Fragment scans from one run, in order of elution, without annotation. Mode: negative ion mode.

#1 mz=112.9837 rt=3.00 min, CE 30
strong (>30%): 68.994
medium (5-30%): 69.033 85.028 112.984

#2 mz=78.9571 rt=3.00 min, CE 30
strong (>30%): 78.957
medium (5-30%): 67.563
weak (<5%): 63.961

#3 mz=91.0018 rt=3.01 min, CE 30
strong (>30%): 62.995 65.013
medium (5-30%): 60.976

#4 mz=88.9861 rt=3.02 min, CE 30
strong (>30%): 60.991 88.986
medium (5-30%): 71.012 87.007
weak (<5%): 59.012

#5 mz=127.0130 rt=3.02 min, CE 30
strong (>30%): 127.013
medium (5-30%): 82.028 83.048 84.044
weak (<5%): 86.023

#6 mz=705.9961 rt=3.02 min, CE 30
strong (>30%): 413.907 456.912 474.923 659.990
medium (5-30%): 230.854 248.865 272.864 344.885 457.916 488.902

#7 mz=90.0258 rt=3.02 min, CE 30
strong (>30%): 90.026
medium (5-30%): 60.991 61.995 69.013
weak (<5%): 62.995 82.063

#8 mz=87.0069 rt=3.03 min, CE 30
strong (>30%): 87.007
medium (5-30%): 68.825
weak (<5%): 51.828 59.012

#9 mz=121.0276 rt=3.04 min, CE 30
strong (>30%): 121.028
medium (5-30%): 94.028
weak (<5%): 61.987 66.033

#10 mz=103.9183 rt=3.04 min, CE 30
strong (>30%): 103.918
medium (5-30%): 72.991 75.007
weak (<5%): 50.048 59.012 69.095 72.007 74.023 86.021 87.923

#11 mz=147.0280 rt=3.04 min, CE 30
strong (>30%): 61.987 85.028 87.007 102.947
medium (5-30%): 58.957 59.012 87.923 129.017 147.028
weak (<5%): 57.033

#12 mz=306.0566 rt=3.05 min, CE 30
strong (>30%): 61.987
medium (5-30%): 78.957 111.018 143.045 195.005

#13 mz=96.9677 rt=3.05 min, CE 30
strong (>30%): 78.957
medium (5-30%): 96.968

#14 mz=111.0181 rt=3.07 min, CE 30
strong (>30%): 111.018
weak (<5%): 67.017 67.028 68.012 83.012 83.048

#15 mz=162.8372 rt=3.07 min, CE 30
strong (>30%): 162.837
weak (<5%): 61.987 93.033 103.918 119.049 120.044 133.014 136.039 145.861

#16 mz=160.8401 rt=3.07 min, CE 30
strong (>30%): 160.840
medium (5-30%): 73.028
weak (<5%): 59.012 71.012 83.012 85.028 89.022 103.918 131.033 143.863

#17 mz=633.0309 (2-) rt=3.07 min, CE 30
strong (>30%): 384.983 456.912 474.923 606.072 658.983 659.990
medium (5-30%): 158.923 272.956 282.037 413.907

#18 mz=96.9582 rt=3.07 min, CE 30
strong (>30%): 78.957 96.958

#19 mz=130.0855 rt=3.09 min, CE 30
strong (>30%): 87.043 88.039 130.085
medium (5-30%): 61.987 86.059 113.023
weak (<5%): 85.028 85.064

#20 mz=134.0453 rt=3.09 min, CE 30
strong (>30%): 92.024 134.045
medium (5-30%): 107.034

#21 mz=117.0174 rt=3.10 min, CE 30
strong (>30%): 73.028
medium (5-30%): 99.007 117.017

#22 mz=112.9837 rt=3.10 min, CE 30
strong (>30%): 68.994
medium (5-30%): 69.033 85.028
weak (<5%): 112.984

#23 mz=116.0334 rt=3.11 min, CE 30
strong (>30%): 73.028
medium (5-30%): 99.007

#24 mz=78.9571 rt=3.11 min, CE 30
strong (>30%): 78.957
weak (<5%): 63.961 68.587

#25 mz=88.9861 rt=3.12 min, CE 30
strong (>30%): 60.991 88.986
medium (5-30%): 71.012 87.007

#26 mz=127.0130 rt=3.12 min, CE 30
strong (>30%): 127.013
medium (5-30%): 82.028 84.044

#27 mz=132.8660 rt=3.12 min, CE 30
strong (>30%): 132.866
medium (5-30%): 107.034
weak (<5%): 71.012 92.024 115.002

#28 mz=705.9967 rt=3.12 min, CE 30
strong (>30%): 413.906 456.913 474.923 659.990
medium (5-30%): 230.853 248.865 272.865 344.886 457.912 660.991

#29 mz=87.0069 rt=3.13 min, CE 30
strong (>30%): 87.007
medium (5-30%): 59.012 67.506
weak (<5%): 53.865 65.191

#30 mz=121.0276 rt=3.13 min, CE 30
strong (>30%): 121.028
medium (5-30%): 94.028
weak (<5%): 61.987 66.033

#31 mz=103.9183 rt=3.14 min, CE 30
strong (>30%): 103.918
medium (5-30%): 59.012 72.991 75.007
weak (<5%): 74.023 87.924

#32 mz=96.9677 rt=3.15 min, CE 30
strong (>30%): 78.957
medium (5-30%): 96.968

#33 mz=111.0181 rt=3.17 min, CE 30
strong (>30%): 111.018
weak (<5%): 67.028 68.012 97.004

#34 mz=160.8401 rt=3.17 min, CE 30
strong (>30%): 160.840
medium (5-30%): 59.012 73.028 85.028
weak (<5%): 71.012 87.007 89.022 103.918 131.033 143.863

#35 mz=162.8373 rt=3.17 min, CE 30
strong (>30%): 162.837
weak (<5%): 61.987 93.033 119.048 120.044 133.014 136.039

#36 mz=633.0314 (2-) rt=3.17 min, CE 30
strong (>30%): 384.983 456.913 474.923 606.072 658.984 659.990
medium (5-30%): 158.924 282.037 326.041 413.907

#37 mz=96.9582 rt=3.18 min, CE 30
strong (>30%): 78.957 96.958

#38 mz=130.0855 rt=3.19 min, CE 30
strong (>30%): 88.039 130.086
medium (5-30%): 87.043
weak (<5%): 61.987 89.042

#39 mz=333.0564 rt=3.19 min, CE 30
strong (>30%): 88.986 89.023 220.929
medium (5-30%): 60.991 61.986 68.069 103.918 148.908 162.923 243.061

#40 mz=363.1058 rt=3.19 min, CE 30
strong (>30%): 78.957 90.932 96.968 188.021 202.927 211.000 220.011 317.100
medium (5-30%): 130.086 186.006

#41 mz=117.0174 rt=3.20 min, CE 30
strong (>30%): 73.028
medium (5-30%): 99.007 99.924 117.018
weak (<5%): 74.023 74.031

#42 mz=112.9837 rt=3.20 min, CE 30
strong (>30%): 68.994
medium (5-30%): 69.033 85.028 112.984

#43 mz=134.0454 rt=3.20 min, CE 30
strong (>30%): 92.024 134.045
medium (5-30%): 107.034

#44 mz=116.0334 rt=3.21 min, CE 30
strong (>30%): 73.028
medium (5-30%): 99.007 99.924 116.033

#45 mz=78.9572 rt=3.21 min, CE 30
strong (>30%): 78.957
weak (<5%): 63.961

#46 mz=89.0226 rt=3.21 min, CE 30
strong (>30%): 89.023
medium (5-30%): 60.991
weak (<5%): 59.012 71.012 87.007

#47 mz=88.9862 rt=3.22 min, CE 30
strong (>30%): 60.991 88.986
medium (5-30%): 71.012 87.007
weak (<5%): 59.012

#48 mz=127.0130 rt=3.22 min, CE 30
strong (>30%): 127.013
medium (5-30%): 82.028 83.048 84.044
weak (<5%): 64.907 83.011 86.022 97.921

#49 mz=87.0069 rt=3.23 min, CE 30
strong (>30%): 87.007
medium (5-30%): 67.504 67.508
weak (<5%): 56.562 59.012 65.763 69.957

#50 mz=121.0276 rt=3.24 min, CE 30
strong (>30%): 121.028
medium (5-30%): 94.028
weak (<5%): 61.987 66.033 108.020

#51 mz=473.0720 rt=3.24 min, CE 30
strong (>30%): 111.018 217.950 241.962 271.050 296.980 329.977 383.077 427.067
medium (5-30%): 227.995 315.039

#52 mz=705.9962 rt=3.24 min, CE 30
strong (>30%): 413.907 456.913 474.923 659.990
medium (5-30%): 230.854 248.864 272.865 344.886 457.916 660.992

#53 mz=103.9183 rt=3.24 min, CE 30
strong (>30%): 103.918
medium (5-30%): 72.991 75.007
weak (<5%): 59.012 74.023 74.900 78.085 87.924

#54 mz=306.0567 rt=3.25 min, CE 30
strong (>30%): 61.987

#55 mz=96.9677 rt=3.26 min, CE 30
strong (>30%): 78.957
medium (5-30%): 96.968

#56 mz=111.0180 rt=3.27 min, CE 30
strong (>30%): 111.018
weak (<5%): 50.072 67.017 68.012 78.957 83.012 84.977

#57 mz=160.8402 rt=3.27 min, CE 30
strong (>30%): 160.840
medium (5-30%): 59.012 73.028 85.028 131.033
weak (<5%): 71.012 83.012 89.022 103.918 143.863

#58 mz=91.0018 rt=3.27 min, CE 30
strong (>30%): 62.995 65.013 69.095

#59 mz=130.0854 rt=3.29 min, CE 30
strong (>30%): 88.039 130.085
medium (5-30%): 87.043

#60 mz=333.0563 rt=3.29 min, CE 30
strong (>30%): 88.986 89.023 220.929
medium (5-30%): 60.991 103.918 122.892 148.908 162.924 190.919 243.060

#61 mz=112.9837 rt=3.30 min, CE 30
strong (>30%): 68.994
medium (5-30%): 69.033 85.028 112.984

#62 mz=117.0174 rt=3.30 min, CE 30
strong (>30%): 73.028
medium (5-30%): 74.023 99.007 99.924 117.017

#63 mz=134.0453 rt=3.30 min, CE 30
strong (>30%): 92.024 134.045
medium (5-30%): 107.034

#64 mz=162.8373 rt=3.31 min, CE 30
strong (>30%): 162.837
weak (<5%): 59.012 61.987 93.033 103.918 119.048 120.043 133.014 136.039

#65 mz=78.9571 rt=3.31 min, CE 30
strong (>30%): 78.957
weak (<5%): 63.961

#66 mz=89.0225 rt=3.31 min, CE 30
strong (>30%): 89.023
medium (5-30%): 60.991
weak (<5%): 71.012 87.007

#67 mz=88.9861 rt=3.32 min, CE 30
strong (>30%): 60.991 88.986
medium (5-30%): 59.012 71.012 87.007

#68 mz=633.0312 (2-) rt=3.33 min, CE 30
strong (>30%): 384.983 456.913 606.072 658.983 659.990
medium (5-30%): 272.956 282.037 326.042 413.907 474.923

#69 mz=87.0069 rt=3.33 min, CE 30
strong (>30%): 67.506 87.007
weak (<5%): 59.012 59.582

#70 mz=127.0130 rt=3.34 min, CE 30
strong (>30%): 127.013
medium (5-30%): 82.028 84.044
weak (<5%): 83.048 89.107 98.042

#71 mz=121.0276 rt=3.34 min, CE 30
strong (>30%): 121.028
medium (5-30%): 94.028
weak (<5%): 61.987 66.033 93.033 108.020

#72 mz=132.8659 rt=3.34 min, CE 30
strong (>30%): 132.866
medium (5-30%): 107.034
weak (<5%): 92.024 115.002

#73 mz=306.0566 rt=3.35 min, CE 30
strong (>30%): 61.987

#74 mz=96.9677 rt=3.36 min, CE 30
strong (>30%): 78.957
medium (5-30%): 96.968

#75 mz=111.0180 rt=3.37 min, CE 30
strong (>30%): 111.018
weak (<5%): 67.028 68.012

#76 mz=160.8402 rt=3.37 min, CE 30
strong (>30%): 160.840
medium (5-30%): 59.012 73.028 85.028 131.033
weak (<5%): 71.012 87.007 89.023 103.918 143.863

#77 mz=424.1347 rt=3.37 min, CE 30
strong (>30%): 110.023 111.018 180.065 200.055 243.061
medium (5-30%): 78.957 152.033 272.956 282.037 384.983

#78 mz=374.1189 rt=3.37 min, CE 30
strong (>30%): 88.039 130.049
medium (5-30%): 111.018 217.943 243.061 329.969
weak (<5%): 118.898 131.052

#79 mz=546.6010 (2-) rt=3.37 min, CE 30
strong (>30%): 111.018 243.061 606.071
medium (5-30%): 78.957 110.023 200.055 272.956 282.036 384.982 607.076

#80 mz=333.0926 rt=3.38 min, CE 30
strong (>30%): 88.986 89.023 220.929
medium (5-30%): 111.018 122.892 134.929 148.908 162.924 190.918 243.061

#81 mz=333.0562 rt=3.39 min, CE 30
strong (>30%): 88.986 89.023 220.929
medium (5-30%): 103.918 111.018 122.892 148.908 162.924 190.919 243.061

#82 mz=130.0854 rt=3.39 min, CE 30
strong (>30%): 88.039
medium (5-30%): 87.043 130.085
weak (<5%): 89.042

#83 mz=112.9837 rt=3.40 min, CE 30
strong (>30%): 68.994
medium (5-30%): 69.033 85.027 112.984

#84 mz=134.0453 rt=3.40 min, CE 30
strong (>30%): 92.024 134.045
medium (5-30%): 107.034

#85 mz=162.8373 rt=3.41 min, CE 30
strong (>30%): 162.837
medium (5-30%): 119.048
weak (<5%): 59.012 61.986 67.921 89.924 93.033 103.919 120.044 136.039

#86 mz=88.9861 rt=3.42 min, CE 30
strong (>30%): 60.991 88.986
medium (5-30%): 71.012 87.007

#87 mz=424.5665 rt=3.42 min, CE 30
strong (>30%): 110.023 111.018 180.065 243.061
medium (5-30%): 78.957 152.034 158.924 200.055 244.065 384.984

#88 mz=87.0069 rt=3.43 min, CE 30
strong (>30%): 67.507 87.007
weak (<5%): 59.012 61.732 73.518 78.360 80.630

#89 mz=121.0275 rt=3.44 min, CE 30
strong (>30%): 121.028
medium (5-30%): 94.028
weak (<5%): 61.987 66.033 108.020

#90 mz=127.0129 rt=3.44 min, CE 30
strong (>30%): 127.013
medium (5-30%): 82.028
weak (<5%): 67.075 71.005 71.037 83.012 83.048 84.044 85.028

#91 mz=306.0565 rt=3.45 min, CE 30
strong (>30%): 61.987

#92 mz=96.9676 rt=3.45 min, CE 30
strong (>30%): 78.957
medium (5-30%): 96.968

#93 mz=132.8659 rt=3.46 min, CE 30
strong (>30%): 132.866
medium (5-30%): 107.034
weak (<5%): 92.023 115.002

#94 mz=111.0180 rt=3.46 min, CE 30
strong (>30%): 111.018
weak (<5%): 83.031 83.048 92.915

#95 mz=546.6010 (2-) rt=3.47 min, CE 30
strong (>30%): 111.018 243.061 606.072
medium (5-30%): 78.957 110.023 200.055 272.956 282.037 384.983 607.074

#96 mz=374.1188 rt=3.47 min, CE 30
strong (>30%): 88.039 130.049
medium (5-30%): 111.018 217.943 329.971
weak (<5%): 118.898 243.060

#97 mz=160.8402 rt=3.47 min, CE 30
strong (>30%): 160.840
medium (5-30%): 59.012 73.028 85.028
weak (<5%): 71.012 83.012 89.022 103.918 131.033 143.863

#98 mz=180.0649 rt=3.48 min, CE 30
strong (>30%): 163.038 180.065
medium (5-30%): 72.007 92.918 93.033 119.048 136.908 164.042
weak (<5%): 103.919 135.911

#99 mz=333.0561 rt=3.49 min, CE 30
strong (>30%): 88.986 89.023 220.930
medium (5-30%): 111.018 122.892 134.928 148.908 162.924 190.919 243.061

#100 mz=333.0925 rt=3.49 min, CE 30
strong (>30%): 88.986 89.023 220.930
medium (5-30%): 111.018 122.892 148.908 162.924 190.919 243.061
weak (<5%): 134.928

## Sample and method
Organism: Homo sapiens
Sample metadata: treatment: nicotinamide 10 mM for 6 h, then pyruvate deprivation; material: colorectal cancer cells; genotype: SIRT3 knockdown (shSIRT3); strain: RKO; method: negative mode, HSS T3 reversed phase; time: 72 h pyruvate deprivation
Title: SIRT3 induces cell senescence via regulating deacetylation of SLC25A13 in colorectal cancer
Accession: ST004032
